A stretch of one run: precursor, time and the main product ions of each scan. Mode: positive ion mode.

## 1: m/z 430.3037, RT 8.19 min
# mz, Rel. Int.
112.8565, 71.4
121.0976, 57.1
141.1265, 55.6
150.9479, 73.0
151.1461, 82.5
154.9849, 60.3
158.9646, 81.0
170.9958, 68.3
181.0480, 54.0
181.0716, 63.5
191.1605, 77.8
197.1338, 63.5
203.0969, 73.0
205.0502, 69.8
210.0970, 74.6
213.0702, 54.0
219.1087, 63.5
224.1219, 50.8
226.9465, 60.3
239.0552, 52.4
257.0770, 52.4
257.1025, 73.0
258.1440, 55.6
261.0750, 63.5
286.3033, 55.6
307.1379, 77.8
318.1582, 66.7
319.1687, 52.4
332.1557, 54.0
339.2862, 100.0
340.3159, 52.4
343.2080, 58.7
353.2244, 61.9
363.2142, 66.7
374.2591, 54.0
421.2727, 60.3

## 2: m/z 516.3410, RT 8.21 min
# mz, Rel. Int.
113.0575, 33.6
123.0825, 35.9
134.9813, 39.7
137.0588, 32.0
139.0723, 36.6
153.0903, 36.6
172.9324, 33.6
176.1191, 32.8
193.1138, 38.2
194.1607, 34.3
202.1240, 32.8
207.0663, 42.7
213.0718, 36.6
229.0894, 43.5
230.1096, 51.1
235.1255, 37.4
245.9637, 38.2
248.0815, 32.8
248.1257, 100.0
256.1493, 32.0
266.1378, 57.2
281.9020, 33.6
289.1290, 36.6
298.8718, 32.8
317.1772, 33.6
322.1376, 34.3
344.1829, 33.6
369.2148, 57.2
374.2245, 32.0
404.2041, 73.3
405.2300, 44.2
417.2058, 39.7
429.3818, 50.4
435.2392, 35.1
456.3076, 49.6
486.2420, 34.3

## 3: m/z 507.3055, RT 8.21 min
# mz, Rel. Int.
97.1002, 26.8
104.1061, 29.3
125.0721, 29.9
150.9504, 51.6
162.9492, 35.0
163.1129, 54.2
179.0685, 29.3
184.1701, 31.2
190.1191, 49.7
197.0791, 100.0
200.9640, 28.7
205.0487, 28.7
208.1313, 31.8
215.0883, 31.2
254.1337, 27.4
259.2837, 27.4
263.1922, 27.4
266.7527, 28.0
268.2012, 27.4
332.1848, 28.0
378.1814, 28.0
389.3046, 28.0
392.2081, 29.9
393.2021, 35.0
396.1874, 28.7
406.2335, 31.8
423.3506, 31.2
445.3310, 29.9
448.2694, 45.2
471.2747, 27.4
488.3201, 36.3
489.2893, 48.4
492.3306, 28.7
492.5417, 27.4
504.3282, 91.1
505.3277, 92.3

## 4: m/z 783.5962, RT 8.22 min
# mz, Rel. Int.
169.0184, 6.6
184.0731, 6.4
226.9519, 9.9
322.1447, 5.6
333.1504, 5.9
343.1159, 6.2
351.2373, 6.4
371.2710, 7.9
385.2708, 16.4
385.3171, 6.4
387.2833, 6.8
391.2509, 5.6
391.3336, 5.6
392.2909, 6.2
402.3262, 12.3
403.1533, 6.5
403.2809, 100.0
404.2826, 23.6
405.2217, 7.2
405.2726, 8.8
406.3298, 10.0
407.2339, 5.9
421.2540, 9.6
430.2859, 6.2
439.2470, 6.2
449.2393, 18.4
455.2486, 14.7
467.3123, 6.1
471.2315, 5.8
512.2013, 5.9
550.7885, 5.8
553.2526, 7.2
553.2918, 6.1
554.2739, 6.6
569.2416, 7.3
781.0270, 8.9

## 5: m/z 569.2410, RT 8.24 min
# mz, Rel. Int.
125.1256, 56.5
137.1335, 51.7
161.9448, 43.5
188.1430, 52.9
215.1265, 54.1
215.1674, 50.6
216.1436, 42.3
233.1198, 55.3
236.1319, 48.2
238.1148, 50.6
254.1435, 100.0
255.1706, 54.1
256.1559, 54.1
261.1107, 49.4
262.1514, 52.9
279.1355, 45.9
279.2286, 44.7
289.1124, 60.0
290.2065, 55.3
295.1403, 44.7
307.1871, 68.2
317.7236, 57.6
327.6735, 52.9
331.2191, 61.2
345.2246, 51.7
351.2302, 43.5
367.1054, 44.7
372.2409, 45.9
391.7081, 65.9
395.2020, 52.9
401.2350, 43.5
454.2568, 48.2
512.3595, 49.4
523.2333, 50.6
523.2743, 47.0
553.3705, 48.2

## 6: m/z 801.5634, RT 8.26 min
# mz, Rel. Int.
123.1145, 28.1
144.1001, 27.0
184.0703, 40.2
226.9490, 19.6
237.1146, 23.8
266.1130, 24.9
288.9128, 19.0
303.1782, 25.4
333.1689, 24.3
359.2201, 25.4
379.3050, 20.1
391.3103, 20.6
392.3031, 20.6
393.2616, 23.3
393.3011, 25.9
395.2534, 31.7
403.1668, 29.1
403.2892, 74.6
404.2800, 26.5
404.9232, 20.6
419.2984, 22.8
421.2531, 100.0
422.2670, 21.2
424.2237, 25.9
424.2524, 21.7
447.2672, 22.2
450.0838, 20.1
457.7929, 21.7
472.5074, 22.8
479.1891, 20.6
489.2886, 19.6
504.3315, 20.1
510.5859, 25.4
636.9603, 19.6
689.1379, 19.6
798.5853, 24.9

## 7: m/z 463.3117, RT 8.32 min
# mz, Rel. Int.
107.0860, 49.0
111.0077, 50.0
122.9825, 79.8
140.9965, 53.2
149.1317, 45.7
150.1006, 50.0
171.0582, 41.5
173.1340, 55.3
184.0701, 45.7
195.1103, 53.2
197.0165, 79.8
197.0780, 49.0
210.0970, 49.0
217.1276, 61.7
218.1494, 49.0
237.1419, 45.7
279.1252, 54.3
279.1917, 45.7
289.1865, 49.0
306.1725, 42.6
307.2251, 44.7
309.1503, 45.7
334.1283, 44.7
375.2493, 43.6
389.2551, 43.6
397.2021, 43.6
399.3271, 46.8
404.2141, 51.1
416.3565, 42.6
420.2888, 42.6
431.3103, 75.5
443.3459, 70.2
444.3446, 50.0
460.3395, 58.5
461.2740, 82.0
461.3311, 100.0

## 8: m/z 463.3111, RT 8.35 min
# mz, Rel. Int.
104.0635, 42.2
123.0768, 45.1
137.0564, 41.2
140.9888, 43.1
177.1189, 43.1
184.9730, 41.2
189.0502, 38.2
197.0220, 41.2
223.0535, 50.0
251.1567, 43.1
291.1902, 39.2
295.2047, 47.1
309.2062, 39.2
312.2585, 45.1
313.2335, 39.2
331.2023, 44.1
333.1684, 38.2
347.2795, 39.2
348.0885, 39.2
351.1774, 50.0
355.1496, 59.8
356.2495, 43.1
361.2179, 38.2
371.1735, 40.2
373.3531, 45.1
400.2144, 40.2
405.3085, 41.2
425.1665, 44.1
443.3516, 100.0
444.3128, 41.2
444.3527, 57.8
449.4416, 41.2
460.3381, 39.2
461.2836, 54.9
461.3141, 81.4
461.3537, 82.4

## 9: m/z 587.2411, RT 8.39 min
# mz, Rel. Int.
117.0881, 23.3
138.1373, 25.0
139.1097, 26.7
163.1472, 23.9
174.0936, 27.8
242.1236, 23.9
260.1302, 27.8
262.1402, 39.2
274.1495, 23.3
277.1400, 27.8
278.1382, 24.4
305.2813, 30.7
309.2060, 29.5
331.2202, 22.7
334.1280, 23.9
347.2422, 30.7
375.2413, 25.6
375.2952, 26.1
405.3269, 23.3
408.2694, 26.1
419.2143, 23.9
421.2573, 100.0
430.2951, 30.1
455.2193, 40.9
465.3219, 42.0
468.3148, 27.3
470.3327, 28.4
496.1841, 25.0
524.1614, 25.6
527.1931, 30.7
527.2279, 44.9
543.2361, 28.4
570.5808, 24.4
575.7508, 23.3
583.8758, 25.0
585.3669, 40.9

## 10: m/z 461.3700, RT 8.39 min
# mz, Rel. Int.
95.0886, 58.9
107.0855, 67.1
131.0856, 57.5
165.0901, 78.1
171.0138, 56.2
189.0856, 56.2
190.1243, 64.4
209.0509, 60.3
222.0201, 56.2
233.1071, 61.6
235.1354, 58.9
248.2035, 63.0
271.1337, 74.0
279.1581, 68.5
284.0847, 61.6
285.2062, 100.0
291.2240, 63.0
302.1042, 75.3
308.1745, 74.0
319.1649, 61.6
326.9634, 64.4
327.1757, 86.3
332.1191, 57.5
333.1680, 61.6
338.7094, 63.0
347.0160, 60.3
351.1763, 79.5
389.2461, 56.2
399.3568, 58.9
401.2970, 56.2
403.2899, 58.9
444.2370, 56.2
444.3403, 82.2
459.2947, 69.9
459.3368, 89.1
459.3934, 93.2

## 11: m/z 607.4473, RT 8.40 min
# mz, Rel. Int.
105.0667, 66.7
107.0859, 65.1
108.0850, 74.2
121.1106, 100.0
123.1187, 69.7
151.0334, 66.7
158.1024, 71.2
161.1324, 93.9
163.1472, 72.7
175.1509, 74.2
177.1638, 68.2
183.0856, 66.7
183.1180, 83.3
212.1239, 66.7
215.1684, 84.9
220.0760, 83.3
229.1989, 69.7
231.1119, 71.2
237.1049, 75.8
258.1373, 69.7
271.2080, 77.3
274.1100, 65.1
297.1962, 63.6
306.1374, 68.2
311.2428, 71.2
351.2406, 68.2
413.2934, 65.1
421.3466, 95.5
446.2337, 77.3
450.3531, 62.1
453.3315, 95.5
457.3152, 69.7
483.3404, 65.1
604.3786, 63.6
605.0796, 69.7
605.3038, 95.5

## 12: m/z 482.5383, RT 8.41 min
# mz, Rel. Int.
124.9973, 51.2
127.0810, 46.3
135.1191, 60.9
151.1489, 54.9
159.1152, 56.1
164.0816, 51.2
164.9163, 42.7
167.1460, 67.1
173.0998, 43.9
175.1141, 62.2
182.0906, 50.0
184.0789, 46.3
193.1137, 45.1
209.7854, 43.9
236.1039, 46.3
237.1081, 51.2
240.2691, 65.8
254.2806, 100.0
258.2781, 51.2
307.3087, 51.2
351.1923, 58.5
353.1681, 50.0
368.2000, 52.4
369.4002, 58.5
402.3753, 51.2
416.7747, 48.8
417.2543, 48.8
434.2429, 53.6
445.3201, 46.3
457.3239, 45.1
463.2421, 45.1
464.4975, 46.3
464.5239, 54.9
465.5209, 73.2
479.7635, 46.3
480.5398, 45.1

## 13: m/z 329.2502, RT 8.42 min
# mz, Rel. Int.
91.0509, 51.7
107.0921, 100.0
121.1041, 27.6
125.0186, 70.7
137.0936, 70.7
181.0554, 31.0
187.1122, 74.1
233.1923, 65.5
244.1036, 48.3
247.1574, 65.5
248.9347, 48.3
256.0917, 39.6
256.1777, 50.0
258.2334, 56.9
259.1553, 77.6
268.2890, 56.9
287.1558, 50.0
296.1972, 31.0
309.1256, 39.6
309.1676, 22.4
325.1773, 39.6

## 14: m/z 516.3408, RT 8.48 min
# mz, Rel. Int.
117.0912, 8.1
121.0648, 7.6
147.1188, 7.6
165.0545, 8.2
175.1205, 9.4
189.2337, 7.6
202.1232, 45.5
203.1082, 12.3
203.1277, 15.3
209.0397, 8.1
220.1338, 13.1
230.1165, 21.4
239.1261, 7.5
248.1285, 100.0
249.1586, 11.3
261.1125, 21.1
266.1382, 75.9
267.1428, 15.9
271.3199, 7.5
277.1681, 7.8
288.1255, 12.3
300.2015, 7.3
308.2203, 8.1
319.2238, 8.7
343.1633, 9.0
344.1835, 23.6
345.1961, 7.9
371.2240, 10.1
400.2478, 26.3
401.2419, 9.7
404.2025, 68.9
405.2092, 7.9
417.2831, 7.6
456.3078, 99.5
457.3050, 19.7
514.3748, 10.3

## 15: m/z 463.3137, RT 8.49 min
# mz, Rel. Int.
111.0413, 40.6
112.9940, 40.6
134.9235, 43.3
134.9859, 42.3
137.0006, 50.5
140.1164, 40.6
161.1427, 36.0
180.0901, 41.4
186.0874, 38.8
191.1041, 66.7
194.0914, 44.1
201.1616, 37.0
206.9987, 36.0
247.1295, 39.6
247.1701, 42.3
251.1179, 37.0
271.1363, 38.8
277.1392, 48.7
317.2034, 38.8
341.1648, 37.8
342.2391, 37.0
347.1945, 38.8
349.2446, 56.8
351.1817, 70.3
352.1779, 51.4
361.2030, 45.1
371.2351, 45.1
443.3523, 76.6
444.3500, 52.3
460.3513, 64.0
461.2344, 39.6
461.2489, 100.0
461.3229, 76.6
461.3392, 53.1
461.3515, 55.0
461.3994, 68.5

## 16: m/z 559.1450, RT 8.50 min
# mz, Rel. Int.
123.1144, 21.5
131.0698, 20.6
133.0965, 21.0
137.0588, 22.0
157.1232, 22.4
161.0998, 19.2
181.1145, 19.6
193.1664, 22.0
207.0445, 19.6
253.1701, 26.6
255.1247, 21.0
270.9757, 22.4
279.1984, 19.2
301.2107, 100.0
302.2131, 46.7
355.0749, 20.6
365.2313, 22.4
373.7858, 19.6
380.1736, 18.7
408.0689, 20.6
415.3448, 19.2
415.7315, 20.6
429.2559, 21.0
480.3309, 19.2
491.3905, 22.0
492.2071, 20.1
515.4045, 21.0
518.4001, 26.2
555.4138, 19.6
557.2910, 48.1
557.4061, 60.8

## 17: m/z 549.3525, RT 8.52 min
# mz, Rel. Int.
109.0995, 43.7
121.1013, 42.7
123.0417, 42.7
134.0627, 52.4
193.0846, 51.5
217.1238, 43.7
219.1105, 53.4
225.0783, 100.0
237.1393, 43.7
263.1309, 48.5
264.1330, 45.6
265.0590, 47.6
276.1545, 72.8
281.0609, 48.5
290.1965, 51.5
304.1541, 61.1
314.2000, 44.7
315.1569, 47.6
325.0955, 76.7
332.2244, 45.6
347.2505, 46.6
377.1947, 73.8
378.2196, 53.4
379.9218, 43.7
423.2229, 51.5
437.2098, 84.5
445.3421, 44.7
478.2792, 43.7
489.3229, 90.3
490.3256, 75.7
492.5593, 44.7
503.2751, 44.7
505.2560, 48.5
529.3929, 43.7
546.3781, 57.3
547.2032, 43.7

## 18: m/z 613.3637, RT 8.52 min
# mz, Rel. Int.
107.0842, 27.1
109.0974, 43.1
136.0450, 32.6
137.1289, 43.1
145.1078, 28.2
149.1101, 28.7
161.0991, 41.4
165.1008, 30.4
169.1054, 29.8
175.0750, 50.3
187.0282, 28.7
221.1195, 28.7
229.1982, 28.7
233.0862, 49.2
237.1738, 40.9
243.1318, 43.1
251.0982, 100.0
251.1635, 27.1
263.1372, 33.2
264.1330, 28.7
269.1028, 74.0
277.1672, 33.7
277.1937, 52.5
284.2901, 27.1
309.2068, 28.2
319.2048, 34.3
323.7118, 27.1
331.1704, 34.3
341.2204, 27.1
375.2461, 28.2
379.2781, 27.6
452.3374, 27.6
610.5018, 28.2
611.3369, 47.5
611.3714, 31.5
611.5139, 33.2

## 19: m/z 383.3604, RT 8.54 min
# mz, Rel. Int.
95.0909, 28.4
109.1001, 100.0
114.0949, 26.1
115.0749, 44.0
121.1001, 26.1
123.0837, 32.8
131.0028, 37.3
133.0990, 36.6
137.0265, 28.4
139.0781, 30.6
141.0890, 28.4
150.9825, 26.9
151.1220, 32.1
154.9431, 26.1
162.0995, 38.8
174.0758, 32.1
179.0876, 26.1
181.0854, 27.6
195.0969, 32.1
209.1091, 28.4
211.0592, 26.9
212.0464, 34.3
231.0522, 28.4
235.2094, 26.1
236.1291, 42.5
239.1019, 41.0
292.3094, 36.6
293.2084, 26.1
310.0581, 32.8
313.2067, 28.4
318.2066, 35.1
324.2601, 33.6
357.2541, 35.8
375.2681, 32.1
380.7644, 35.1
381.1878, 33.6

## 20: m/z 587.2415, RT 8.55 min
# mz, Rel. Int.
121.0890, 22.7
147.1185, 25.9
161.1404, 24.1
183.1104, 21.3
195.0745, 25.0
255.1790, 29.6
261.0819, 28.7
263.1289, 23.1
277.1855, 21.8
281.1437, 31.5
295.3422, 25.9
299.7434, 22.2
318.1886, 24.1
343.1127, 24.1
361.2266, 21.8
362.2406, 22.7
363.2945, 21.3
377.2459, 25.0
395.0241, 32.9
421.2579, 69.4
422.2597, 41.7
468.3419, 21.8
483.2256, 24.1
484.2322, 31.9
487.4020, 25.0
499.2091, 26.8
511.2072, 44.4
520.1650, 21.8
523.3225, 21.8
527.2083, 34.7
528.2079, 24.5
543.2368, 100.0
544.2302, 42.1
548.3677, 31.9
585.3998, 39.8
585.4702, 33.8

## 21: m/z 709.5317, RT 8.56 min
# mz, Rel. Int.
153.0560, 5.2
155.0111, 5.5
155.1091, 5.5
179.1247, 6.2
188.0451, 5.2
193.1362, 7.0
193.1584, 6.5
202.1454, 5.4
221.1763, 7.1
239.0895, 5.4
248.1696, 7.2
263.1926, 5.9
309.2278, 6.2
309.6655, 7.0
318.0963, 5.2
325.1708, 11.5
355.2457, 5.5
357.2426, 9.7
361.6840, 6.4
363.1428, 5.4
371.2165, 5.7
375.2654, 5.4
375.3140, 6.2
377.2437, 100.0
378.2452, 20.8
379.2566, 11.0
435.2897, 5.7
445.2875, 5.4
456.3763, 5.5
502.3001, 5.5
503.4650, 6.0
519.1624, 5.4
549.2350, 6.2
625.4101, 6.0
646.3532, 5.4
707.4478, 6.5

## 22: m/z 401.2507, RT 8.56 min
# mz, Rel. Int.
95.0889, 32.3
98.9804, 31.1
109.1044, 100.0
113.1338, 23.6
115.0310, 24.2
125.0923, 23.0
127.1150, 34.2
132.1019, 26.7
138.0183, 19.3
143.0389, 21.7
151.0950, 25.5
159.0753, 28.0
163.8959, 22.4
177.1086, 26.7
177.1272, 24.8
184.9301, 23.6
192.8846, 17.4
195.1774, 32.3
204.8027, 29.2
205.0962, 22.4
213.1112, 25.5
258.1316, 29.8
287.3150, 24.8
296.2904, 27.3
303.1229, 23.6
304.1807, 30.4
321.2045, 26.1
331.2066, 43.5
340.2321, 25.5
344.2196, 20.5
371.2318, 23.0
372.2295, 21.7
373.2555, 28.0
389.2384, 22.4
391.2357, 18.6
399.2880, 21.1

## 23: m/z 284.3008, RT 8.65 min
# mz, Rel. Int.
93.0850, 50.6
95.0831, 62.6
102.0924, 54.2
102.9500, 19.3
108.0750, 43.4
109.0808, 24.1
111.0708, 43.4
114.0885, 36.1
116.1066, 100.0
130.1193, 55.4
150.1302, 41.0
168.9566, 50.6
171.1028, 45.8
172.1693, 41.0
177.0610, 16.9
185.1170, 28.9
186.1827, 34.9
203.1768, 42.2
210.1263, 53.0
227.0759, 28.9
266.2755, 51.8
282.2200, 36.1

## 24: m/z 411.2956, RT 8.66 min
# mz, Rel. Int.
111.1170, 32.0
113.0011, 100.0
116.0521, 38.4
123.0793, 32.8
125.0612, 35.2
131.0404, 40.8
132.0402, 36.8
135.1157, 32.0
137.0986, 26.4
138.1283, 32.8
152.0359, 32.0
158.1530, 29.6
162.9418, 26.4
173.0950, 30.4
178.9969, 26.4
181.0827, 36.0
189.1300, 37.6
189.1626, 32.0
203.1002, 27.2
214.2460, 31.2
215.1792, 35.2
230.7920, 41.6
241.1003, 28.0
251.1226, 36.8
255.1632, 26.4
271.1728, 30.4
321.1993, 31.2
323.2250, 28.0
325.1458, 26.4
337.1006, 35.2
339.1134, 28.8
349.2042, 34.4
353.2887, 27.2
367.2506, 35.2
409.1477, 28.0
409.2927, 28.8

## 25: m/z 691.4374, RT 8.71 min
# mz, Rel. Int.
73.9697, 73.3
127.1465, 62.0
140.9944, 62.0
180.0770, 63.4
184.0732, 56.3
197.0923, 59.2
223.1342, 64.8
226.9530, 59.2
233.1139, 56.3
259.8967, 60.6
267.1987, 71.8
294.1566, 63.4
307.1664, 57.8
310.3279, 67.6
321.2029, 67.6
322.1632, 56.3
332.2870, 57.8
333.3007, 62.0
339.1281, 56.3
339.1574, 60.6
347.2618, 60.6
360.8897, 70.4
363.1581, 59.2
379.2395, 64.8
381.2902, 84.5
387.0858, 60.6
426.2434, 70.4
451.3180, 67.6
514.1545, 57.8
561.4193, 66.2
601.4541, 60.6
634.2864, 59.2
644.5229, 63.4
688.4990, 59.2
688.5480, 80.3
689.4390, 100.0

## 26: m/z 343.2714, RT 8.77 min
# mz, Rel. Int.
97.0315, 33.9
105.0708, 33.0
107.0849, 33.0
109.0992, 39.5
115.0532, 39.5
117.0753, 36.7
121.0953, 32.1
131.0852, 100.0
133.0973, 37.6
144.0950, 30.3
145.1000, 40.4
147.1177, 81.6
149.0975, 39.5
150.0858, 34.9
156.0694, 44.0
157.1005, 33.9
159.1226, 56.0
161.0491, 35.8
161.1254, 59.6
168.0957, 40.4
172.1087, 31.2
173.1362, 40.4
175.0298, 40.4
175.1404, 30.3
183.1204, 39.5
187.1106, 37.6
187.1475, 42.2
201.1669, 43.1
213.1268, 36.7
215.1406, 37.6
220.1143, 42.2
243.0443, 31.2
251.1723, 33.9
269.1797, 38.5
293.2245, 35.8
294.2308, 45.9

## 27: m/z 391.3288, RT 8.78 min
# mz, Rel. Int.
102.0108, 33.3
104.0979, 32.5
107.0849, 34.1
109.0639, 71.4
112.0944, 39.7
121.1017, 33.3
123.0418, 40.5
123.0800, 56.3
123.1187, 29.4
146.0295, 31.7
149.0268, 32.5
163.1079, 37.3
163.1497, 46.0
165.0850, 36.5
177.9940, 29.4
179.1436, 77.0
180.1459, 31.0
193.1594, 35.7
215.2107, 31.7
217.8553, 43.7
225.1479, 39.7
253.2300, 37.3
255.1847, 34.9
267.2370, 35.7
268.1879, 35.7
277.2460, 34.9
294.2240, 29.4
303.2273, 32.5
310.1973, 32.5
317.2831, 31.0
333.2118, 30.2
335.2550, 38.9
337.2495, 30.2
349.2664, 60.3
359.2938, 51.6
389.2486, 100.0

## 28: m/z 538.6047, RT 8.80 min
# mz, Rel. Int.
95.0869, 18.3
111.0078, 21.7
123.1189, 18.7
135.1156, 17.9
140.0718, 20.8
150.9457, 18.3
169.0873, 18.7
175.1539, 20.4
177.1404, 17.9
197.0699, 17.4
205.0505, 17.0
205.1988, 22.1
231.1548, 17.4
241.1403, 18.3
255.0899, 17.0
258.1283, 20.4
279.2320, 20.4
291.2246, 17.0
321.2419, 21.3
345.8869, 20.8
411.0701, 16.2
413.3532, 17.0
423.1914, 17.4
427.2216, 18.3
437.2892, 27.2
438.1553, 19.2
441.2228, 22.6
477.3294, 20.8
492.5609, 20.4
495.2585, 54.5
496.2372, 18.3
496.2711, 26.8
503.3595, 16.6
520.1830, 18.3
535.3629, 17.0
536.6100, 100.0

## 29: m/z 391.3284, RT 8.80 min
# mz, Rel. Int.
76.9117, 35.6
95.0830, 66.1
103.9540, 38.3
109.0974, 33.9
123.0801, 36.5
137.1036, 42.6
149.0979, 30.4
153.0535, 40.0
166.0765, 40.9
179.1389, 40.0
187.1289, 41.7
191.1030, 39.1
193.1555, 31.3
217.1015, 36.5
237.0717, 34.8
249.9946, 38.3
257.1603, 33.9
261.0689, 32.2
261.1043, 34.8
261.2201, 35.6
262.2602, 34.8
263.0634, 30.4
268.1820, 32.2
302.2917, 31.3
303.2268, 37.4
317.2874, 35.6
331.1413, 29.6
333.1472, 46.1
336.2677, 35.6
347.1762, 33.9
359.2843, 31.3
368.2007, 30.4
386.8349, 33.0
389.1637, 40.0
389.2498, 100.0
389.4307, 33.0

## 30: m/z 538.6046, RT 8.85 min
# mz, Rel. Int.
126.0200, 19.2
131.0859, 20.2
138.1352, 19.7
147.0442, 19.2
177.1139, 21.2
179.1034, 20.2
181.1254, 21.7
183.0645, 24.2
193.0504, 24.7
208.1344, 23.7
220.0912, 20.2
221.1141, 19.2
228.9511, 19.2
238.1148, 22.2
270.3123, 33.8
271.8876, 23.7
285.2971, 21.7
286.3071, 24.7
294.1427, 21.2
295.1646, 19.2
303.0916, 20.2
305.2855, 19.7
329.2498, 19.2
334.2780, 24.2
377.2870, 20.2
390.3110, 22.2
439.2017, 19.7
469.3330, 24.2
471.2926, 49.0
482.0385, 19.7
483.1622, 21.7
495.2605, 31.8
496.2626, 24.7
504.2914, 22.2
536.5751, 100.0
536.6055, 100.0

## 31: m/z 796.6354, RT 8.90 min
# mz, Rel. Int.
125.1099, 11.6
129.0768, 10.2
167.1398, 11.4
184.0743, 100.0
205.1671, 11.9
216.9194, 10.8
245.1559, 10.8
263.1308, 14.2
288.9327, 13.6
319.1544, 11.9
327.1688, 12.8
329.1482, 13.1
331.1806, 10.5
337.1693, 10.2
351.2484, 12.8
356.1105, 10.5
358.2998, 11.6
358.3412, 13.1
361.2633, 13.4
375.2320, 14.8
383.1557, 11.1
392.3578, 11.1
402.2637, 10.5
418.3488, 11.6
445.3430, 11.4
446.3583, 11.4
463.3253, 15.3
465.3222, 11.1
482.5226, 10.5
554.3722, 14.5
569.3934, 10.5
735.4937, 17.0
741.6544, 10.8
793.5610, 11.4
794.5090, 11.6
794.6969, 10.8

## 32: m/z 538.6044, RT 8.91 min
# mz, Rel. Int.
125.1010, 30.3
135.1131, 23.4
144.9374, 22.3
148.1466, 24.0
149.1317, 23.4
151.0703, 24.0
156.0671, 24.0
169.1089, 24.0
197.1116, 24.0
211.2034, 24.0
237.1052, 26.3
250.1548, 24.6
282.3169, 33.7
305.1982, 23.4
305.2399, 24.0
307.2008, 38.3
328.2065, 24.0
328.9606, 26.3
329.9685, 23.4
364.9194, 22.9
370.2596, 22.9
402.3437, 24.0
445.2743, 22.9
468.2508, 23.4
471.2920, 22.3
471.3429, 25.7
482.2914, 24.0
482.3963, 22.3
485.3910, 26.8
495.2685, 32.6
502.3886, 22.9
520.5797, 46.3
521.5952, 22.3
523.9433, 26.8
536.2607, 28.0
536.5972, 100.0

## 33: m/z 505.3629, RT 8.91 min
# mz, Rel. Int.
104.1082, 37.1
109.1035, 37.1
141.0911, 31.1
152.0406, 34.8
153.1617, 32.6
166.0968, 43.2
183.1370, 31.1
193.0862, 53.8
211.0559, 36.4
215.0737, 33.3
223.0536, 34.1
261.1748, 32.6
263.1244, 33.3
281.1072, 31.8
298.8994, 43.2
303.0809, 34.8
308.1643, 35.6
319.2292, 39.4
343.0717, 36.4
344.2302, 33.3
371.2236, 35.6
373.2396, 31.8
376.2371, 32.6
389.2534, 35.6
393.2272, 31.8
393.2573, 32.6
405.2353, 33.3
433.3479, 31.8
445.3919, 40.2
461.2570, 34.8
461.3382, 47.7
463.3542, 65.1
503.2855, 49.2
503.3380, 57.6
503.3510, 100.0
503.3898, 62.9

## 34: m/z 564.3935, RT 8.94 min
# mz, Rel. Int.
62.8900, 39.8
123.0437, 27.7
136.1167, 34.4
147.1236, 30.4
165.1695, 28.4
177.1613, 28.4
179.0718, 31.7
179.1004, 29.7
197.0819, 100.0
212.2082, 28.4
217.1088, 27.7
221.1078, 29.0
226.9462, 79.0
236.1605, 35.8
237.2583, 28.4
239.0459, 40.5
251.1564, 29.0
268.2936, 32.4
283.3155, 30.4
382.8518, 30.4
392.2391, 68.9
393.2137, 32.4
399.3111, 33.8
407.2207, 30.4
425.8316, 35.1
433.2855, 30.4
447.3385, 29.0
468.2161, 29.0
483.3853, 31.7
503.3130, 41.9
504.3116, 32.4
504.3710, 55.4
520.5363, 29.7
520.5850, 58.8
521.6027, 31.1
561.3859, 43.9

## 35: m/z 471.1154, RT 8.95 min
# mz, Rel. Int.
116.0525, 62.6
117.0573, 16.6
137.1357, 8.8
138.8424, 12.9
140.1470, 12.3
140.9682, 9.6
147.0174, 11.4
153.0563, 10.9
159.0625, 10.7
172.1146, 100.0
173.1195, 17.3
174.1121, 11.8
179.1404, 8.5
186.0846, 9.2
188.0964, 8.5
190.0586, 9.6
250.1893, 9.4
258.2783, 9.6
268.0284, 9.4
269.0166, 9.2
270.0263, 9.8
272.0185, 10.5
286.0312, 20.6
288.0342, 14.4
293.1716, 10.5
296.0090, 9.8
305.3129, 9.4
332.1521, 10.9
336.1541, 11.6
342.8836, 8.5
364.2580, 12.0
371.1199, 8.3
403.3102, 9.0
438.2880, 10.7
469.3452, 8.5
469.4271, 11.8

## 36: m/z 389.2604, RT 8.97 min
# mz, Rel. Int.
121.0998, 58.6
125.0186, 41.4
135.0090, 82.7
148.9592, 65.5
150.0348, 69.0
155.1162, 75.8
157.0956, 60.3
165.0954, 75.8
171.1155, 55.2
173.0921, 69.0
188.9900, 82.7
193.0695, 56.9
203.1395, 89.7
235.0959, 44.8
237.1450, 70.7
251.0779, 75.8
254.1273, 72.4
265.2205, 88.0
267.1429, 69.0
269.2158, 86.2
273.1620, 65.5
279.1517, 93.1
281.2006, 67.2
287.1492, 51.7
296.3241, 48.3
303.1466, 74.1
329.3071, 70.7
333.2012, 74.1
351.2260, 62.1
371.1008, 43.1
372.2212, 51.7
373.2110, 100.0
381.2724, 60.3
387.2039, 67.2
387.2380, 70.7
387.3709, 51.7

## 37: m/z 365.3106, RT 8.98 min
# mz, Rel. Int.
95.0947, 35.3
97.1004, 22.7
98.0618, 25.3
105.0677, 26.0
109.0704, 33.3
112.9878, 21.3
113.0470, 24.7
123.0836, 27.3
130.9948, 32.0
135.1258, 33.3
140.0083, 22.0
149.0153, 20.7
158.9624, 28.7
172.0831, 20.0
177.1298, 21.3
179.1008, 20.7
179.1436, 100.0
179.1780, 35.3
180.1117, 32.7
180.1470, 23.3
181.1308, 32.7
182.0481, 29.3
182.2092, 36.0
185.1033, 26.7
203.1143, 22.7
207.1794, 22.0
209.0054, 25.3
211.0880, 25.3
235.1329, 19.3
251.1257, 30.7
278.2418, 22.7
289.1430, 22.0
306.1347, 26.0
307.2256, 19.3
311.0399, 23.3
363.1883, 20.7

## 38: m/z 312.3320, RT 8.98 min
# mz, Rel. Int.
102.0955, 73.2
109.1037, 55.3
112.9878, 62.5
121.0649, 57.1
123.1123, 39.3
125.0255, 66.0
147.1118, 55.3
149.1320, 100.0
153.0314, 82.1
175.1066, 87.4
182.9892, 62.5
187.1126, 67.9
191.1361, 67.9
193.0145, 14.3
196.1044, 48.2
201.0800, 85.7
203.1143, 75.0
207.0132, 55.3
211.0851, 82.1
217.1104, 58.9
223.1609, 71.4
232.1637, 76.8
240.1771, 41.1
241.0724, 73.2
249.1583, 64.3
253.1578, 64.3
253.1831, 57.1
270.1576, 66.0
294.9216, 48.2
295.0515, 82.1
310.1805, 26.8
310.3102, 53.6

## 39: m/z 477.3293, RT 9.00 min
# mz, Rel. Int.
116.0570, 22.3
119.0782, 26.8
123.0484, 26.3
125.1257, 22.9
153.0539, 91.1
171.0598, 30.2
171.0849, 29.1
177.0928, 24.6
185.0980, 29.1
192.0701, 25.1
192.1942, 32.4
195.1107, 22.9
206.9503, 22.9
222.8786, 22.9
252.2056, 22.9
253.0761, 43.6
261.1656, 30.7
277.1507, 23.5
290.8275, 35.2
305.1784, 25.1
321.2600, 23.5
333.2032, 31.3
343.2124, 25.7
365.1932, 100.0
365.2998, 33.5
366.2019, 41.3
366.3015, 24.6
369.1793, 28.5
415.3751, 27.4
417.3050, 22.9
457.3250, 24.6
464.5293, 24.6
472.7111, 26.3
474.4003, 26.3
475.3476, 40.8
475.4171, 31.8

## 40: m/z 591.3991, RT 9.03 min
# mz, Rel. Int.
97.1044, 59.6
177.0877, 65.4
189.1302, 45.2
209.1153, 40.4
212.1335, 52.9
223.0602, 52.9
232.9744, 41.3
235.1241, 50.0
240.0294, 45.2
249.1209, 43.3
261.0726, 46.1
293.1848, 51.9
310.2336, 41.3
312.1541, 42.3
324.1779, 49.0
349.1414, 42.3
371.1518, 41.3
399.3244, 45.2
419.2992, 44.2
445.2713, 51.9
462.2548, 42.3
476.1885, 46.1
479.2625, 100.0
501.2441, 54.8
516.3099, 41.3
520.3655, 50.0
529.4396, 44.2
530.3494, 47.1
530.4339, 42.3
531.3630, 43.3
533.3779, 41.3
542.9846, 43.3
555.9777, 52.9
588.3167, 75.0
589.3719, 67.3
589.4142, 91.4

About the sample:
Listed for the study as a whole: Acropora, Porites
MS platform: maXis
Sample: material: coral or algae tissue disc; setting: Vostok island; method: maXis qTOF positive mode; transect sample: B; extract: 70% methanol
Title: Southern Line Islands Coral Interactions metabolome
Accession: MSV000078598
